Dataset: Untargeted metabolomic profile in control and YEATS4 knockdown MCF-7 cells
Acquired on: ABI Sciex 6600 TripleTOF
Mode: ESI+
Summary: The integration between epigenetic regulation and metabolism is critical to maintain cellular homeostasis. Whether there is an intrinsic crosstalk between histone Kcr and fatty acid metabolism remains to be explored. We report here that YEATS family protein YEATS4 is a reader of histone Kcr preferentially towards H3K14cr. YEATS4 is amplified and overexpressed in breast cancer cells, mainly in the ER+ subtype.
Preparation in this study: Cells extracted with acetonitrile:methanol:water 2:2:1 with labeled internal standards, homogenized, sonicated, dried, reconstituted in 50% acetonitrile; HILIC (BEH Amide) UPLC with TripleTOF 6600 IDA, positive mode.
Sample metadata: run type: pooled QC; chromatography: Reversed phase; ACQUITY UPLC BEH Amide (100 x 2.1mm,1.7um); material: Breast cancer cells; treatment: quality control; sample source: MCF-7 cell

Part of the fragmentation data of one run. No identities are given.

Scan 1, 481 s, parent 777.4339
44.0513 529
72.0830 944
84.0480 459
101.0730 631
102.0573 351
133.0655 232
200.1138 353
227.0726 232
316.1245 999
387.1677 631
652.0367 249
652.3633 439
675.7139 232
676.0463 492

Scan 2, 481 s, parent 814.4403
70.0653 196
72.0818 196
86.0974 196
120.0840 294
184.0713 196
199.1111 196
227.0726 196
292.2263 196
325.1965 196
328.1634 196
329.1519 196
346.1767 999
378.7631 196
814.4299 392

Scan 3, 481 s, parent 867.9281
72.0842 999
109.1180 666
184.0827 666
193.1185 666
213.1361 666
241.0901 666
315.1482 666
331.1744 666
428.2328 666
465.2088 666
641.4577 666
814.4259 999
814.6345 999
867.9207 999

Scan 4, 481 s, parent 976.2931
133.0655 74
177.0392 74
180.0965 186
181.0937 74
184.0846 112
300.2276 74
867.7965 112
868.0325 112
868.1443 149
868.2603 112
974.2947 149
974.4176 149
974.5492 149
976.2961 999

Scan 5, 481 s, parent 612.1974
177.0373 810
184.0808 153
185.0813 138
231.0521 283
243.0515 498
275.0287 164
306.0905 265
318.0714 109
355.0765 189
357.0760 337
421.0997 999
475.1093 358
532.0331 109
550.1464 514

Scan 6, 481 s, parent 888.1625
72.0830 72
86.0974 94
102.9965 47
129.8653 47
179.0588 94
184.0789 72
222.1001 94
308.1050 999
384.1704 72
709.2732 72
712.1243 497
853.3342 72
871.3481 94
888.1592 237

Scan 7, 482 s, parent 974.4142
180.0927 999
972.0457 25
972.1728 56
974.4176 839

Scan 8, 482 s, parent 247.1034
56.0513 42
83.0385 34
84.0468 25
112.0398 25
119.0407 42
136.0669 999
148.0696 145
160.0707 25
176.0627 25
190.0801 34
230.0814 34

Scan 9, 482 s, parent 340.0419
60.0805 46
71.0796 46
86.1001 503
104.1121 46
109.0301 46
130.0545 46
136.0669 223
148.0696 46
218.9220 91
236.9384 91
244.9440 68
262.9495 999
280.9642 114
322.0291 296

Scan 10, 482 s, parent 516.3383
84.0816 62
104.1136 62
145.0514 31
156.0898 31
165.0392 31
166.8006 31
169.0680 31
213.9085 62
262.9586 155
320.0021 124
322.0316 62
431.7828 62
442.2150 62
516.3354 999

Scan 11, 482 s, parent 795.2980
70.0701 269
86.0961 269
155.1711 134
184.0791 403
226.1272 269
231.1058 269
472.1736 269
478.2580 269
516.3513 672
519.1974 269
601.2232 269
601.3541 999
759.2800 403
777.2881 403

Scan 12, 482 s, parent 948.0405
133.0656 250
301.1613 999
316.1273 194
387.1737 218
914.9803 370
915.2312 411
915.4821 249
943.4855 248
943.7532 758
944.0036 844
944.2541 637
945.0662 191
945.3124 325

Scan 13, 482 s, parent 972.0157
676.0397 42
676.3723 42
708.7276 60
709.0644 42
709.3975 42
755.4201 42
755.7562 72
756.0963 99
785.4356 92
785.7744 82
948.0063 999
948.2486 772
948.5083 557
948.7550 64

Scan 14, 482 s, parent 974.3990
180.0948 999
709.0569 21
971.7926 118
971.9284 34
972.0555 34
972.1650 54
972.2789 21
972.4104 27
974.4099 777

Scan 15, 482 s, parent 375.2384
58.0671 254
60.0827 190
82.0655 190
84.0816 127
100.0781 999
117.1059 500
127.0922 254
129.1043 190
152.0689 127
169.1027 941
183.1270 127
187.1195 127
228.1775 608
246.1928 254

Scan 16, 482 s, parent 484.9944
58.0671 258
84.0803 680
85.0872 172
97.0297 698
100.0781 258
112.0517 172
113.0551 172
184.0734 172
227.0686 172
258.9223 172
351.2500 344
352.2489 999
370.2672 344
375.2353 739

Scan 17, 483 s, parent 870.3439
97.0283 186
126.0581 186
138.0627 186
163.0700 279
184.0791 464
186.0809 186
204.0979 637
222.1045 999
366.1493 279
384.1516 747
528.2122 279
546.2183 464
708.2862 464
852.3336 371

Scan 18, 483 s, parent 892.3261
70.0666 28
86.0975 19
193.9711 9
226.2011 9
228.9700 9
233.0798 9
456.3042 19
540.6945 19
579.3341 19
691.8436 19
839.9633 19
842.0133 19
870.4656 19
892.3281 999

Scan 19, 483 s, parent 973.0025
204.0919 96
301.1589 64
308.1053 64
666.1481 64
675.7072 64
785.1009 64
824.5892 64
840.5459 64
892.3198 159
948.2573 409
948.5126 999
948.7507 954
949.0234 128
973.0021 159

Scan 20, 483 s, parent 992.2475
184.0753 47
245.0694 47
316.1323 95
387.1681 71
472.2225 47
508.0215 47
688.0671 47
755.4356 47
947.9976 119
948.2486 771
948.4953 999
948.7637 368
949.0191 71
973.2608 71

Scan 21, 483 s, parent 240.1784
45.0344 500
58.0694 999
73.0313 999
89.0606 500
97.0132 500
118.9259 500
152.0067 428
152.1384 500
154.0355 428
157.9426 428
158.8039 428
160.0603 428
162.9410 500
177.1107 500

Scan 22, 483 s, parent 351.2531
48.0659 128
56.9047 128
111.0499 128
125.0693 128
137.0755 128
140.1414 128
150.0637 128
184.1118 257
209.1464 128
215.1170 128
236.7311 128
240.1729 128
253.7431 128
351.2557 999

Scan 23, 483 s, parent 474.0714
50.0423 59
53.9688 59
70.0643 59
92.9253 59
97.0548 119
140.0565 59
155.0680 59
165.0503 59
182.0865 672
194.0281 59
283.9524 119
376.0911 523
394.1016 999
457.0527 119

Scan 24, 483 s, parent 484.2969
84.0830 20
128.1083 8
351.2505 35
369.2597 11
484.2984 999

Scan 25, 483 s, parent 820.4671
316.1677 102
317.1655 26
351.2584 32
484.2953 999
738.3989 32

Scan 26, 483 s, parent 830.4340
70.0679 400
133.0674 999
181.8154 200
186.0907 200
187.0697 200
205.0932 200
227.0689 200
316.1652 400
387.1797 400
480.3262 400
724.4122 400
728.3325 400
773.4189 400
830.4403 799

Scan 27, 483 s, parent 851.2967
70.0467 58
86.0963 58
99.9503 58
104.0535 58
170.0473 58
181.9481 58
229.7706 58
374.1068 58
375.8376 58
403.8958 58
413.3930 58
474.5194 58
760.8270 116
851.3053 999

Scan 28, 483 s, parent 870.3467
70.0655 349
126.0551 349
186.0850 232
204.0982 689
222.1048 999
317.3608 232
366.1633 232
384.1659 465
528.2130 349
546.2387 232
559.3099 232
708.2834 465
852.3759 349
870.3342 349

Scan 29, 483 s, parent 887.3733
163.0648 97
185.0875 97
204.0941 270
222.1069 999
325.1213 145
366.1579 145
384.1686 280
528.2161 145
546.2223 268
629.8058 97
690.2670 193
708.2909 556
852.3307 344
870.3549 590

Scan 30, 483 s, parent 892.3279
184.0660 20
186.0754 20
191.1961 20
204.1042 40
205.2341 20
222.0985 20
222.8238 20
233.2089 20
827.2642 40
870.3507 40
887.4871 40
887.7383 40
889.5775 40
892.3293 999

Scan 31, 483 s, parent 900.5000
148.0647 23
164.8391 23
184.0832 47
216.1075 23
218.9534 23
230.0817 23
259.8370 23
417.3112 23
420.9940 23
738.9069 47
849.1171 47
892.3126 392
892.4637 47
900.5007 999

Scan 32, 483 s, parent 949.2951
245.0830 173
288.1357 173
301.1715 173
302.1454 231
316.1252 342
387.1687 288
815.4149 173
900.1550 173
900.4923 999
900.8339 173
916.0021 173
944.5102 231
944.7564 173
946.3294 173

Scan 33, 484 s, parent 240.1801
58.0694 500
66.9989 500
73.0301 999
109.1168 500
120.9019 500
127.9382 500
128.8602 500
135.0836 500
158.0963 428
162.1634 428
173.0790 999
183.0511 500
202.8292 500
205.1133 500

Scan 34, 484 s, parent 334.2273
55.0531 92
82.9874 92
86.0884 92
135.0591 92
136.0622 184
136.9357 184
137.0656 92
146.0282 92
147.0847 184
167.9427 92
177.1125 184
218.9347 184
256.9860 276
306.2265 999

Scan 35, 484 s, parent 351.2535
83.0616 180
84.0495 180
123.0532 90
129.0422 90
136.0638 180
147.0830 180
148.0391 90
169.9300 90
172.0323 90
193.0994 90
196.1087 90
216.9016 180
306.2240 180
351.2557 999

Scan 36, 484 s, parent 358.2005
85.0329 39
86.1015 78
98.9860 78
109.0331 59
125.0127 39
127.0416 243
175.1188 78
184.0794 999
207.0157 59
225.0235 78
323.0139 59
341.1053 39

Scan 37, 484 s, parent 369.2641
84.0805 68
98.9916 68
104.1166 68
105.1127 68
106.1151 68
109.0126 137
125.0033 68
127.0448 137
136.0441 68
184.0832 535
185.0722 137
186.0888 205
241.1693 205
369.2624 999

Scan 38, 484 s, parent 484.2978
84.0830 16
351.2531 35
369.2624 9
484.2984 999

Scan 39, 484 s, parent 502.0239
97.0312 147
227.0710 24
258.9317 22
351.2478 34
484.2984 999

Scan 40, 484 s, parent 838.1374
88.1109 178
127.8635 178
146.0792 178
170.1169 178
184.0775 178
227.0668 178
233.1209 178
259.8008 356
358.7786 356
544.0599 356
545.7593 356
769.4726 356
802.7230 356
838.1285 999

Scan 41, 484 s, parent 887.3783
70.0679 168
86.0950 168
204.0921 336
209.9663 168
222.1069 999
325.1238 336
366.1606 252
384.1686 420
413.2416 168
546.2157 336
690.2522 336
708.2834 807
852.3389 516
870.3342 711

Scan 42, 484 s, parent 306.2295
58.0672 333
60.0816 333
76.0462 333
84.0855 333
85.0445 666
86.0975 666
87.0796 333
112.0413 333
177.0376 666
184.0888 999
185.0816 999
186.0829 666
240.1793 666
243.0497 666

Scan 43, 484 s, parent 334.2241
48.0474 75
58.0693 151
60.0860 75
70.0702 75
84.0752 75
86.1027 75
87.0980 75
87.8959 75
130.0498 75
147.0863 75
158.9526 75
256.9768 151
274.9872 151
306.2312 999

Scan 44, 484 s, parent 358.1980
60.0794 24
70.0655 24
86.0962 49
98.9845 49
109.0331 37
116.0771 24
125.0017 49
127.0416 137
136.0735 24
164.9978 24
175.1224 75
184.0831 999
323.0086 37
341.1154 37

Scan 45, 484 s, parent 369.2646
58.0704 91
84.0868 182
86.1027 91
98.9887 91
104.1065 274
123.0889 91
125.0032 182
175.1299 182
184.0831 999
185.0912 274
186.0868 365
225.0213 182
241.1626 182
369.2649 875

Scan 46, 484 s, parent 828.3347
86.1001 400
130.0386 200
145.0549 200
159.0784 200
163.0683 200
184.0831 599
325.1338 999
369.2703 400
374.1800 400
437.7669 400
487.1910 400
533.7632 400
697.3369 400
792.3677 400

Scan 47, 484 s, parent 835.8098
70.0678 666
86.0975 666
204.9904 333
209.7544 333
219.0947 333
225.0740 333
244.0894 333
257.1345 666
286.7440 333
308.8535 333
545.7621 999
687.6843 666
687.9239 666
711.3907 666

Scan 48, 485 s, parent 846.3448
70.0702 68
86.1027 68
145.0532 68
163.0665 102
173.1400 34
193.9556 34
200.0844 34
289.1001 68
325.1287 999
487.1724 299
649.2382 102
659.6463 68
802.9813 68
835.8389 68

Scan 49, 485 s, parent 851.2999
63.9627 39
70.0466 39
143.9197 39
148.1621 39
150.0704 39
163.0611 39
180.0667 39
183.9515 39
184.0773 39
201.0935 39
217.1416 39
217.9853 39
325.1312 115
851.3006 999

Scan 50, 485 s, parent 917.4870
175.0201 150
184.0735 301
204.0880 150
240.1314 150
252.9220 150
311.2216 150
314.1416 150
323.0490 150
342.0999 150
405.2864 301
732.6887 301
843.7847 301
851.2842 999
855.2457 301

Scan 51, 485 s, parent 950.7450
169.0773 250
204.1000 250
205.1172 250
233.9154 250
241.1037 250
261.1933 250
284.2578 250
340.6873 250
384.1656 250
558.1468 500
857.7629 500
917.4781 999
917.7378 749
917.9762 999

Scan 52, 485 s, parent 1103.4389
180.0912 720
195.7702 45
198.1133 45
210.1229 90
220.8832 45
242.9796 45
248.9127 45
318.8896 90
931.3822 90
950.9907 90
980.1263 90
987.8234 90
1098.5760 90
1103.4259 999

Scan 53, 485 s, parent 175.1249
60.0566 83
70.0666 999
72.0819 21
116.0741 30
130.1011 26

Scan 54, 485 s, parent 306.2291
58.0683 45
60.0555 77
70.0666 999
72.0819 45
76.0413 45
84.0830 57
86.0988 120
125.0064 63
130.0546 107
177.0432 57
184.0831 258
185.0836 45
186.0887 57
306.2263 136

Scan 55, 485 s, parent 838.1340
70.0678 191
86.0949 145
120.0827 95
139.1813 95
175.1224 95
184.0849 95
545.7654 191
546.2712 145
659.4045 145
660.1589 145
715.9485 145
802.2288 145
802.4875 145
838.1361 999

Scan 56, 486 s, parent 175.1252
60.0577 77
70.0679 999
116.0742 21

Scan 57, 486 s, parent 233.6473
56.0524 22
60.0577 47
70.0667 999
72.0844 37
80.0513 30
83.0514 22
84.0470 30
111.0440 22
116.0757 22
123.0578 150
130.1028 30
155.0750 30

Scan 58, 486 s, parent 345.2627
56.0482 71
58.0651 141
84.0856 71
89.0566 71
98.9762 141
100.0740 283
122.0730 999
123.0578 141
126.0394 212
127.0765 71
128.1672 71
155.1346 141
171.1523 477
224.0317 141

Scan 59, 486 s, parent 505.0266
42.9466 176
80.1129 176
98.0361 176
100.0487 176
130.9827 176
136.0638 353
155.1380 176
162.0274 176
171.1468 353
175.1579 176
184.0736 176
247.0980 999
306.7456 353
345.0933 353

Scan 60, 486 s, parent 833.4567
70.0655 999
84.0482 599
86.0963 799
101.0718 399
102.0576 599
114.0586 399
120.0874 399
148.0664 799
187.0755 599
200.1064 399
215.1479 599
259.1058 399
300.1310 399
833.4643 999

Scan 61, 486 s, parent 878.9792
70.0667 539
84.0482 539
86.1002 887
101.0761 270
102.0576 999
114.0556 539
120.0843 405
148.0647 675
159.0803 270
187.0717 405
215.1541 539
300.1261 899
413.2244 405
514.2560 405

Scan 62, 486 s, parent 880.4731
42.9485 176
70.0667 440
86.1002 352
101.0718 264
102.0576 264
114.0571 264
120.0843 264
130.0531 176
148.0664 352
159.0803 176
171.0843 176
187.0794 999
300.1261 649
413.2244 264

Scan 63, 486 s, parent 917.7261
86.0963 500
184.0851 500
188.0764 250
195.9198 250
204.0961 250
222.2012 250
300.1383 500
308.1058 250
363.2271 500
367.3906 250
392.9391 250
881.2307 500
915.5046 500
917.7256 999

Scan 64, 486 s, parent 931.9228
70.0679 301
72.0856 301
86.1002 601
102.0590 841
114.0616 451
148.0664 451
170.0491 451
187.0813 451
215.1438 601
258.1159 451
300.1334 999
401.2227 451
413.2244 601
514.2720 601

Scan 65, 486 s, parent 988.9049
70.0679 284
86.0963 427
114.0556 569
148.0681 569
171.0806 284
187.0774 427
276.1188 284
300.1310 772
301.1349 569
385.2243 284
413.2159 711
514.2656 711
956.5164 999
986.4597 427

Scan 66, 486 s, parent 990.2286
44.0505 159
86.0989 317
102.0590 238
114.0586 238
120.0858 159
148.0733 159
171.0751 238
187.0813 317
200.1044 159
272.1469 159
300.1285 491
413.2216 317
514.2592 238
990.2372 999

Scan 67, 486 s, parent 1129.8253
413.2301 666
514.2720 666
950.5103 666
980.7783 666
982.7025 666
988.9640 666
989.9763 666
990.0913 999
990.2284 666
990.4982 666
1020.1251 666
1020.6190 666
1050.0839 666
1128.3217 999

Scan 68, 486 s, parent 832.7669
44.0524 400
69.0738 400
70.0702 400
84.0457 599
86.0976 999
102.0633 400
120.0874 599
130.0547 400
148.0630 999
187.0832 400
215.1438 400
227.1112 400
276.1422 400
300.1285 799

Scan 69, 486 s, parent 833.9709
70.0679 999
72.0820 179
84.0457 625
86.0963 843
87.1059 179
101.0803 179
102.0604 359
114.0556 269
120.0843 359
148.0630 359
187.0813 448
300.1261 504
401.2171 269
413.2244 269

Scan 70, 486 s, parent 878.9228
70.0655 180
84.0482 180
86.0989 999
87.1007 135
101.0704 135
102.0590 321
114.0571 225
120.0843 274
148.0647 364
187.0832 470
258.1205 135
276.1281 135
300.1358 610
413.2187 225

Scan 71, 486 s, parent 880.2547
70.0655 612
84.0470 366
86.0989 999
101.0761 220
102.0562 293
114.0616 366
120.0843 293
148.0664 366
171.0825 220
187.0794 525
215.1397 220
300.1285 443
413.2273 293
514.2752 366

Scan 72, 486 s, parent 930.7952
70.0690 162
84.0457 216
86.0989 999
102.0590 216
114.0586 270
120.0858 162
148.0647 356
187.0755 538
215.1438 162
300.1310 714
413.2216 216
514.2688 270
515.2764 162
784.7358 162

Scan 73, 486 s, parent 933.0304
70.0679 293
86.1041 440
87.0561 293
102.0604 440
114.0601 587
148.0681 293
171.0788 293
187.0774 587
188.0764 293
215.1479 293
300.1310 999
413.2216 587
514.2688 734
927.0817 440

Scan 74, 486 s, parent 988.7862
84.0444 108
86.1002 216
87.0574 108
102.0548 162
114.0571 352
148.0681 108
187.0736 339
300.1358 999
301.1349 162
413.2244 319
414.2249 216
514.2784 162
956.5251 493
956.8685 162

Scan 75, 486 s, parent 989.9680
86.1002 377
102.0576 226
114.0586 301
148.0630 301
187.0794 301
244.1115 226
300.1310 375
413.2244 377
470.2615 226
514.2656 425
956.8598 226
957.1946 999
957.5338 377
989.9719 375

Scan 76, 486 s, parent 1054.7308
114.0601 399
148.0647 399
171.0806 399
187.0794 599
200.1223 399
272.1353 399
300.1285 999
308.8315 399
330.1402 399
347.1772 399
385.2188 399
413.2301 599
989.1673 599
990.1002 799

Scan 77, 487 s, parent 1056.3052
187.0755 999
300.1407 500
413.2273 500
500.8194 500
514.2560 500
515.2668 500
907.4642 500
990.5424 500
1027.2340 500
1051.2865 500
1052.6174 500
1054.6429 749
1054.7889 749
1056.3048 993

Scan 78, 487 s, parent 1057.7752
86.1015 500
187.0755 500
272.1306 500
300.1334 749
413.2301 500
514.2688 500
1019.5641 500
1043.2048 500
1054.3645 500
1054.9122 999
1055.0355 749
1055.1815 500
1056.1085 999
1056.2318 999

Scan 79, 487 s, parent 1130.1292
102.0576 402
227.1112 402
274.1514 803
300.1261 402
514.2847 402
739.8202 402
950.5276 402
1056.0399 402
1056.3003 402
1057.3511 402
1057.6299 999
1057.7898 402
1058.0641 803
1058.4528 402

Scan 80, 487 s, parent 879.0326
44.0523 325
70.0690 217
84.0456 217
86.1014 999
101.0788 217
102.0575 542
114.0585 325
120.0857 325
148.0645 434
187.0792 705
277.1376 217
300.1379 325
330.1450 325
373.2317 217

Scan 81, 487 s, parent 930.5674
84.0469 241
86.0962 603
101.0746 241
102.0575 801
114.0600 482
148.0663 603
149.0718 241
187.0792 999
215.1539 482
228.1457 362
300.1331 987
413.2183 678
414.2216 362
514.2747 482

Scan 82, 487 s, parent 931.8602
44.0523 220
70.0631 220
72.0855 220
86.0975 999
102.0575 330
114.0600 619
130.0578 220
148.0663 330
187.0811 440
300.1306 551
413.2211 551
514.2714 440
516.2844 330
929.4871 330

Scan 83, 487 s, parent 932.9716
70.0678 334
72.0783 334
84.0443 334
86.0962 501
114.0570 501
148.0645 334
159.0801 334
184.0868 334
187.0772 836
188.0858 334
215.1415 334
244.1003 334
300.1355 999
514.2587 669

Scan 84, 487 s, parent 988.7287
70.0690 345
72.0819 460
86.1001 865
114.0585 345
120.0826 575
187.0772 922
244.1024 345
300.1331 999
319.2108 575
357.1509 345
413.2126 575
470.2427 734
514.2714 575
709.3640 345

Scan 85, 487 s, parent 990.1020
72.0807 510
86.1001 510
104.0577 306
120.0842 510
187.0715 408
244.1003 408
246.1157 510
300.1306 999
319.2133 306
413.2211 510
470.2427 510
709.3602 408
957.1848 622
957.5153 792

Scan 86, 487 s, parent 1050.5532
86.0975 999
130.0930 271
136.0784 271
184.0868 271
229.0913 271
244.1046 407
319.2133 407
320.1984 271
450.2603 407
581.3080 543
808.4221 407
957.1935 407
972.5027 407
994.6946 407

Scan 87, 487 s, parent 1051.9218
72.0831 542
84.0443 723
86.0975 723
147.1170 362
175.1242 362
200.8185 362
244.1024 723
319.2133 999
357.1642 542
470.2549 542
581.3013 542
955.5203 542
1047.3293 723
1049.6001 542

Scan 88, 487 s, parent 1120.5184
48.0376 502
72.0843 502
84.0443 502
103.0594 502
147.1119 502
244.0959 502
319.2158 754
357.1562 754
450.2514 502
504.8874 502
581.2945 502
618.2760 502
709.3715 754
1120.5071 999

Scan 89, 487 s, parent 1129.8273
148.0645 59
300.1355 59
319.2234 59
462.7272 59
470.2427 59
477.1308 59
972.1215 59
1005.8554 59
1077.3452 59
1119.2561 59
1119.5194 59
1120.3801 118
1120.5918 89
1129.8221 999

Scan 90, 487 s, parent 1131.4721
70.0678 268
71.0725 134
175.1242 134
187.0772 134
274.1441 336
347.1637 134
1038.1260 134
1122.1260 134
1123.2467 134
1123.8450 134
1125.2400 134
1128.9012 201
1129.6804 334
1129.8269 999

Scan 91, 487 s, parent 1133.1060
44.0505 139
175.1242 208
274.1371 139
300.1233 139
514.2810 139
938.7993 139
1093.9829 139
1123.1902 139
1123.3691 139
1126.9188 139
1129.6238 139
1131.3154 999
1131.4619 497
1131.6038 276
